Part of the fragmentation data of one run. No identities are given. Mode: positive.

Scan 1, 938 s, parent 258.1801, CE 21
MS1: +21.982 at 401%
50.8995 (38), 183.1172 (37), 196.0053 (104), 258.1787 (999)

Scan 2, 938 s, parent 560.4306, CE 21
69.9272 (486), 158.9641 (756), 161.8939 (489), 170.1542 (999), 439.0648 (535)

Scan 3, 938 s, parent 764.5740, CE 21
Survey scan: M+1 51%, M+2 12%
102.1276 (999), 663.4512 (14), 764.5737 (373)

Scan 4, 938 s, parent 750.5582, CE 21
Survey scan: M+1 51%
88.1120 (999), 551.3269 (14), 663.4527 (16), 750.5580 (540)

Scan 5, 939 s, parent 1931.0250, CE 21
154.9226 (866), 197.3100 (898), 229.5867 (808), 279.7044 (999), 365.3727 (774)

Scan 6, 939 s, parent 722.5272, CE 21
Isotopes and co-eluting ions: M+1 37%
145.1197 (24), 188.7960 (29), 204.2099 (26), 262.9152 (28), 442.2912 (27), 495.2657 (76), 551.3289 (219), 607.3918 (328), 624.2348 (29), 663.4529 (396), 664.4575 (32), 722.5269 (999)

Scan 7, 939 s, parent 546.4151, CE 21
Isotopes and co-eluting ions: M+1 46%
86.9552 (344), 99.9112 (352), 156.1384 (999), 159.9114 (351), 451.8316 (432), 464.6861 (357)

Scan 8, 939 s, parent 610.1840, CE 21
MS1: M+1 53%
74.0967 (132), 86.9168 (109), 107.9624 (109), 116.8689 (135), 125.9668 (112), 162.8176 (111), 218.2354 (127), 221.0855 (196), 281.1589 (141), 285.0093 (129), 299.0620 (273), 355.0701 (943), 402.4450 (105), 441.1597 (105), 537.5376 (334), 566.3419 (111), 610.1834 (999)

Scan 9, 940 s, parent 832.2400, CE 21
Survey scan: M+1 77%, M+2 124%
161.9002 (52), 170.1547 (73), 221.0846 (90), 239.0955 (84), 281.0521 (84), 299.0621 (145), 310.2980 (56), 355.0698 (480), 359.0302 (59), 395.3623 (50), 415.0385 (104), 429.0894 (68), 535.9065 (51), 832.2390 (999)

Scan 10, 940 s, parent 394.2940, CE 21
108.1432 (319), 149.0231 (484), 150.0266 (589), 209.1171 (999), 217.7523 (348), 239.1385 (374), 250.0040 (316), 394.2982 (548)

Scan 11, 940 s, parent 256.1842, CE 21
125.1074 (6), 157.0793 (6), 194.0092 (48), 256.1841 (999)

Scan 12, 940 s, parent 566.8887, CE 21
76.0909 (331), 120.9510 (322), 139.9318 (376), 158.9636 (916), 281.2960 (713), 282.2790 (999), 282.2977 (421), 283.2827 (752), 299.3048 (743), 300.3087 (563), 310.3101 (705), 310.3309 (636), 311.3135 (703), 327.3363 (667), 328.3404 (843), 430.9123 (818), 507.2030 (333), 541.8024 (343)

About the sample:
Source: Homo sapiens; human cytomegalovirus
Mass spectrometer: Thermo Orbitrap Exploris 240
Method: positive mode, reversed phase C18
Strain: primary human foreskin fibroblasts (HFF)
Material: cultured primary fibroblast cells
Treatment: HCMV infection with vehicle (water)
Time: 72 hours post infection
Run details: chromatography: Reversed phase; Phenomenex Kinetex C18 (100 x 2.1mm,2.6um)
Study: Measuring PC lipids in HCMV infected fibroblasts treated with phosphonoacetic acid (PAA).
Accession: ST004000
